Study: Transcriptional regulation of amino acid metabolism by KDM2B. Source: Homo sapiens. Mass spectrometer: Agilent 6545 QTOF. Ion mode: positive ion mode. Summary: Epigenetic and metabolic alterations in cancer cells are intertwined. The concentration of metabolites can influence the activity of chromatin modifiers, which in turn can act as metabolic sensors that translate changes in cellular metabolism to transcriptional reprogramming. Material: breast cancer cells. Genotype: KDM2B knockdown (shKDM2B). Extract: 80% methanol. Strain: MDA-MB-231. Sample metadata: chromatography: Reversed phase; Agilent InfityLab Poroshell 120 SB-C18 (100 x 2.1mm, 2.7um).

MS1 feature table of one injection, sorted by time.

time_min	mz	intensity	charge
11.53	383.1808	4.2e5	1
11.53	137.0957	2.1e5	-
11.54	155.1064	1.2e6	1
11.54	842.4427	3.1e5	-
11.54	1052.5504	2.2e5	2
11.54	162.9885	1.5e5	-
11.56	842.6438	3.2e5	-
11.56	165.0907	2.9e5	-
11.56	842.2440	2.8e5	-
11.56	1052.8000	2.5e5	1
11.56	290.1955	2.0e5	-
11.57	842.8440	1.9e5	-
11.57	1053.3024	1.5e5	-
11.58	369.0786	3.2e5	1
11.59	288.1947	1.9e5	-
11.60	153.1269	1.7e5	-
11.61	183.1488	6.0e5	1
11.61	231.1586	4.4e5	-
11.61	311.1484	2.0e5	-
11.63	276.2162	1.9e5	-
11.68	239.1273	1.9e5	-
11.70	169.0857	2.2e5	-
11.70	153.0906	1.7e5	-
11.71	217.1431	5.0e5	-
11.71	203.1274	3.9e5	-
11.71	220.1536	2.2e5	-
11.72	788.1971	3.7e5	2
11.72	787.9483	2.3e5	2
11.72	248.1850	1.8e5	-
11.72	630.7591	1.5e5	-
11.72	131.0103	1.5e5	-
11.72	959.5052	1.5e5	-
11.73	691.3776	2.8e5	3
11.73	380.2271	1.6e5	1
11.74	97.1014	2.7e5	-
11.74	177.0906	2.3e5	-
11.74	408.2591	1.6e5	1
11.74	232.1903	1.6e5	-
11.76	197.1644	4.1e5	1
11.76	163.1324	1.7e5	-
11.77	211.0958	3.1e5	-
11.77	169.1220	2.2e5	-
11.78	375.2427	6.2e5	2
11.78	749.4798	2.5e5	1
11.78	288.2165	2.4e5	-
11.78	271.1894	1.9e5	-
11.80	144.1379	4.4e5	-
11.81	599.5477	2.6e5	1
11.81	234.1694	1.9e5	-
11.83	143.1063	3.1e5	-
11.83	695.4304	1.7e5	1
11.84	266.1958	3.8e5	-
11.84	294.2269	2.1e5	-
11.84	249.1689	1.7e5	-
11.87	436.4328	1.5e5	-
11.88	422.2373	1.9e5	1
11.88	259.1896	1.7e5	-
11.90	244.1900	1.0e6	1
11.90	184.1692	3.9e5	-
11.90	252.1563	3.3e5	-
11.90	226.1796	2.3e5	-
11.90	317.2427	1.7e5	-
11.91	229.1427	3.4e5	-
11.92	374.2432	6.6e5	1
11.92	201.1481	3.3e5	-
11.92	316.2474	2.6e5	-
11.92	288.2166	2.5e5	-
11.93	391.2694	9.6e5	1
11.93	589.7757	5.2e5	2
11.93	163.0751	4.1e5	1
11.93	215.1636	2.7e5	-
11.93	235.1684	1.8e5	-
11.93	218.1747	1.6e5	-
11.94	380.2271	1.7e5	-
11.96	169.0856	2.3e5	-
11.97	260.1848	2.8e5	-
11.97	837.5293	2.5e5	1
11.97	419.7708	2.2e5	-
11.99	340.2224	3.2e5	-
11.99	522.2547	2.3e5	1
12.00	331.2044	6.5e5	-
12.00	213.1955	2.9e5	-
12.01	231.1486	1.7e5	-
12.03	466.1995	1.5e5	1
12.04	191.1063	3.2e5	-
12.04	996.3326	2.1e5	-
12.05	135.0800	1.0e6	-
12.05	107.0493	8.3e5	-
12.05	996.5316	2.1e5	-
12.05	822.8015	1.6e5	3
12.05	996.7315	1.6e5	-
12.06	158.1537	5.2e5	-
12.06	483.2202	3.5e5	1
12.06	259.2373	2.4e5	-
12.06	996.1328	2.3e5	1
12.06	528.1795	2.2e5	1
12.07	214.1797	1.2e6	1
12.07	253.1066	7.1e5	1
12.07	239.1272	6.3e5	1
12.07	284.1848	3.2e5	-
12.09	181.0379	5.7e5	-
12.09	235.1682	1.8e5	-
12.09	290.1955	1.8e5	-
12.10	716.4574	3.8e5	1
12.10	190.0383	1.6e5	-
12.11	167.0225	2.7e5	-
12.12	197.1644	1.1e6	1
12.13	290.2683	2.6e5	-
12.13	278.1959	2.1e5	-
12.13	261.1692	2.0e5	-
12.14	306.1904	5.0e5	1
12.14	334.2219	2.2e5	-
12.14	289.1636	1.8e5	-
12.14	183.1012	1.6e5	-
12.16	223.0958	1.3e6	1
12.16	217.1219	3.0e5	-
12.16	276.1802	1.9e5	-
12.17	186.2212	2.8e5	-
12.18	157.1222	5.6e5	-
12.18	139.1114	5.3e5	1
12.18	203.1275	3.8e5	-
12.18	220.1535	1.7e5	-
12.19	288.1947	1.9e5	-
12.19	251.1385	1.8e5	-
12.19	436.2538	1.5e5	-
12.20	500.1844	1.9e5	1
12.22	261.2528	9.7e5	-
12.22	198.1846	3.6e5	-
12.23	181.1581	2.0e5	-
12.24	192.1377	1.1e6	1
12.24	202.2161	8.8e5	-
12.24	236.2211	7.7e5	-
12.24	257.1737	5.8e5	-
12.24	288.2166	4.8e5	-
12.24	243.1582	4.0e5	-
12.24	125.9861	3.7e5	-
12.24	208.1903	3.3e5	-
12.24	274.2005	3.1e5	-
12.24	260.1848	2.4e5	-
12.25	183.1488	3.5e5	-
12.25	384.2950	2.8e5	1
12.27	270.2169	2.1e5	-
12.29	181.0489	1.2e6	-
12.29	163.0385	1.0e6	-
12.29	213.1956	9.3e5	-
12.29	229.1426	1.8e5	-
12.29	150.0263	1.7e5	-
12.31	334.1192	1.7e5	-
12.32	233.1168	5.9e5	-
12.32	296.1852	4.0e5	-
12.32	318.2269	1.6e5	-
12.33	262.2366	6.3e5	1
12.34	234.1694	1.1e6	-
12.34	245.1738	8.1e5	-
12.34	217.1432	4.5e5	-
12.34	231.1586	4.4e5	-
12.36	326.1590	2.6e5	-
12.36	290.1956	2.3e5	-
12.36	269.1740	1.6e5	-
12.37	169.1219	5.6e5	-
12.37	151.1113	1.8e5	-
12.40	420.1282	4.6e5	1
12.40	718.9046	2.7e5	2
12.40	403.1017	1.5e5	-
12.43	233.1167	5.2e5	-
12.43	257.2216	4.2e5	-
12.45	197.1645	9.6e5	1
12.46	267.2678	1.5e5	-
12.46	273.0748	1.5e5	-
12.47	475.2062	1.3e6	1
12.47	492.2327	6.2e5	1
12.47	229.1793	4.2e5	-
12.47	260.2213	4.0e5	-
12.47	151.1478	3.2e5	-
12.49	533.3258	4.9e5	1
12.49	249.1478	3.9e5	1
12.49	215.1637	3.2e5	-
12.51	663.4425	1.6e5	1
12.52	277.2478	5.5e5	-
12.52	332.2244	4.5e5	2
12.52	520.2648	4.3e5	-
12.52	184.1692	2.2e5	-
12.52	288.1949	2.2e5	-
12.53	324.1912	5.3e5	-
12.53	307.1646	3.0e5	-
12.53	352.2225	2.7e5	1
12.53	200.1641	1.6e5	-
12.55	228.1954	3.3e5	-
12.55	218.1746	1.5e5	-
12.56	298.2006	2.6e5	-
12.58	133.0793	1.1e6	-
12.58	195.1012	6.2e5	1
12.58	183.1376	4.9e5	-
12.58	318.1906	1.5e5	-
12.59	436.2535	2.8e5	1
12.59	335.1046	2.4e5	-
12.60	211.1685	1.5e5	-
12.62	323.1590	3.0e5	-
12.62	340.1855	1.6e5	-
12.63	135.0801	2.9e5	-
12.63	153.1270	2.0e5	-
12.63	283.2624	1.6e5	-
12.64	466.2000	2.7e5	1
12.64	316.2110	1.5e5	-
12.65	163.1324	1.7e5	-
12.66	381.2427	1.4e6	2
12.66	296.1852	9.3e5	1
12.66	441.7980	3.7e5	2
12.66	793.5052	3.1e5	1
12.66	253.1066	2.6e5	-
12.66	318.2997	2.1e5	-
12.66	573.3730	1.9e5	1
12.66	283.1531	1.5e5	-
12.67	430.2600	5.5e5	2
12.67	265.1033	4.6e5	-
12.67	249.1480	2.7e5	-
12.67	412.2606	1.8e5	2
12.70	225.1956	3.4e5	-
12.70	89.0793	2.0e5	-
12.72	179.0633	8.4e5	-
12.73	197.1645	1.4e6	1
12.73	134.9963	3.5e5	-
12.74	195.1375	1.8e5	-
12.74	455.1178	1.5e5	2
12.74	246.2422	1.5e5	-
12.76	419.3149	1.4e6	1
12.76	300.2164	1.1e6	1
12.76	270.2057	1.7e5	-
12.79	114.0550	2.8e5	-
12.79	186.1484	2.2e5	-
12.79	332.2058	1.5e5	-
12.80	203.2115	1.5e6	1
12.80	315.2996	4.4e5	-
12.80	508.1920	2.5e5	-
12.80	290.1957	1.7e5	-
12.81	299.1611	1.8e5	-
12.83	231.1587	2.1e5	-
12.83	217.1429	1.9e5	-
12.83	139.1114	1.7e5	-
12.85	211.1798	7.8e5	1
12.85	500.1847	1.9e5	-
12.85	479.3579	1.7e5	-
12.86	200.1639	5.0e5	-
12.86	713.4505	1.8e5	2
12.86	372.2366	1.6e5	-
12.86	414.2112	1.5e5	-
12.87	275.2321	4.0e5	-
12.87	135.0802	3.1e5	-
12.87	114.0914	3.1e5	-
12.87	138.1274	2.7e5	-
12.87	303.2633	2.0e5	-
12.87	361.1536	1.7e5	-
12.87	208.1693	1.7e5	-
12.87	173.1321	1.6e5	-
12.87	330.2630	1.6e5	-
12.88	180.1742	1.5e6	-
12.88	331.2578	1.3e6	1
12.88	287.2321	1.1e6	-
12.88	317.2791	9.7e5	1
12.88	103.1312	7.1e5	-
12.88	163.1478	6.9e5	1
12.88	105.0718	6.7e5	-
12.88	181.1583	6.1e5	1
12.88	330.1355	3.9e5	-
12.88	209.1532	3.3e5	-
12.88	314.1627	2.4e5	-
12.88	124.1120	2.3e5	-
12.88	111.0805	2.1e5	-
12.88	399.1286	2.0e5	-
12.88	213.1842	1.9e5	-
12.88	328.1421	1.6e5	-
12.88	282.1458	1.6e5	-
12.90	121.1010	2.0e5	-
12.90	131.0102	1.6e5	-
12.90	343.2942	1.5e5	-
12.91	706.4399	1.8e5	2
12.91	205.1216	1.8e5	-
12.92	133.1009	8.5e5	-
12.92	823.5132	7.5e5	1
12.94	349.2108	8.0e5	1
12.94	366.2371	3.6e5	2
12.94	113.0960	3.0e5	-
12.94	461.2458	2.0e5	-
12.95	859.5113	3.4e5	1
12.95	114.0550	3.4e5	-
12.96	158.0123	9.7e5	-
12.96	195.1139	3.8e5	-
12.96	434.2738	3.8e5	2
12.96	223.1323	3.0e5	-
12.96	679.4350	2.9e5	1
12.96	438.2460	2.7e5	2
12.96	867.5411	2.1e5	-
12.96	163.1326	1.8e5	-
12.96	316.2110	1.5e5	-
12.99	328.2108	2.4e5	-
13.01	215.1637	4.8e5	-
13.01	260.2213	2.6e5	-
13.01	247.1641	1.6e5	-
13.02	197.1643	9.6e5	-
13.02	320.2057	3.6e5	1
13.02	232.1901	3.5e5	-
13.02	236.2003	2.0e5	-
13.02	303.1790	1.5e5	-
13.03	219.1738	4.2e5	-
13.05	255.1583	1.9e5	-
13.05	346.2581	1.5e5	-
13.06	273.2531	1.6e6	1
13.06	318.2268	2.4e5	1
13.06	163.1114	2.2e5	-
13.06	853.5243	1.9e5	1
13.06	193.1584	1.8e5	-
13.06	275.1848	1.5e5	-
13.07	305.2787	7.2e5	-
13.07	243.1949	5.4e5	-
13.07	203.1062	2.4e5	-
13.08	257.2214	4.9e5	-
13.08	713.4487	4.5e5	2
13.08	265.1426	3.1e5	-
13.08	475.9680	2.5e5	3
13.09	134.9962	3.4e5	-
13.09	270.2056	3.3e5	-
13.13	526.2568	1.9e5	-
13.14	706.4423	7.0e5	2
13.14	239.1272	1.6e5	-
13.14	153.0906	1.6e5	-
13.15	437.3116	5.5e5	1
13.15	325.2001	1.9e5	-
13.16	773.4926	5.0e5	1
13.16	475.3638	4.8e5	-
13.16	310.1640	3.0e5	-
13.16	361.2325	2.6e5	-
13.16	476.1833	2.0e5	-
13.16	231.6058	1.7e5	-
13.16	338.1954	1.6e5	-
13.17	477.3788	1.4e6	1
13.17	1143.7901	1.1e6	1
13.17	435.3324	7.0e5	-
13.17	826.5803	6.3e5	1
13.17	223.6193	4.0e5	-
13.17	1171.8182	1.8e5	1
13.17	207.6062	1.5e5	-
13.19	407.3005	1.1e6	-
13.19	291.1917	4.2e5	-
13.19	824.6006	2.2e5	-
13.19	144.0652	2.1e5	-
13.19	460.2118	1.5e5	-
13.20	420.3043	5.8e5	-
13.20	182.9848	3.8e5	-
13.20	414.2152	3.8e5	-
13.20	616.4776	1.9e5	-
13.21	271.1897	3.7e5	-
13.21	257.1739	3.3e5	-
13.21	230.2109	3.3e5	-
13.21	503.2008	1.9e5	-
13.22	315.2638	2.4e5	-
13.24	177.1269	4.2e5	-
13.24	173.0285	1.8e5	-
13.26	135.0802	3.9e5	-
13.26	464.3734	2.3e5	-
13.26	304.2113	2.1e5	-
13.27	219.1584	6.9e5	-
13.27	236.1848	4.2e5	-
13.27	212.1833	1.8e5	-
13.27	442.3363	1.7e5	1
13.28	195.1373	5.3e5	1
13.28	230.1745	2.7e5	-
13.28	318.1904	1.9e5	-
13.28	264.2161	1.8e5	-
13.28	412.1019	1.5e5	-
13.28	395.0752	1.5e5	-
13.29	335.0901	9.7e5	1
13.29	213.1482	2.7e5	-
13.30	167.1428	2.4e5	-
13.30	309.1796	2.2e5	-
13.30	227.1635	2.0e5	-
13.31	248.1849	1.5e6	1
13.31	259.1901	1.2e6	1
13.31	231.1584	7.2e5	-
13.31	245.1743	5.6e5	-
13.31	217.1430	4.7e5	-
13.31	234.1692	2.3e5	-
13.31	253.1406	2.2e5	1
13.33	841.4794	7.2e5	1
13.33	343.1866	5.2e5	-
13.34	427.2662	1.5e6	2
13.34	853.5243	6.9e5	1
13.34	242.2105	4.0e5	-
13.34	314.3045	3.8e5	1
13.34	258.1003	1.8e5	-
13.34	321.2743	1.5e5	-
13.35	289.2479	6.3e5	-
13.35	320.2062	3.1e5	-
13.35	251.2000	1.5e5	-
13.36	223.0633	1.5e6	-
13.36	327.0070	1.1e6	1
13.36	245.1936	4.7e5	-
13.36	165.1271	4.5e5	-
13.36	331.0013	3.2e5	-
13.36	372.0656	2.5e5	-
13.36	374.0626	2.3e5	-
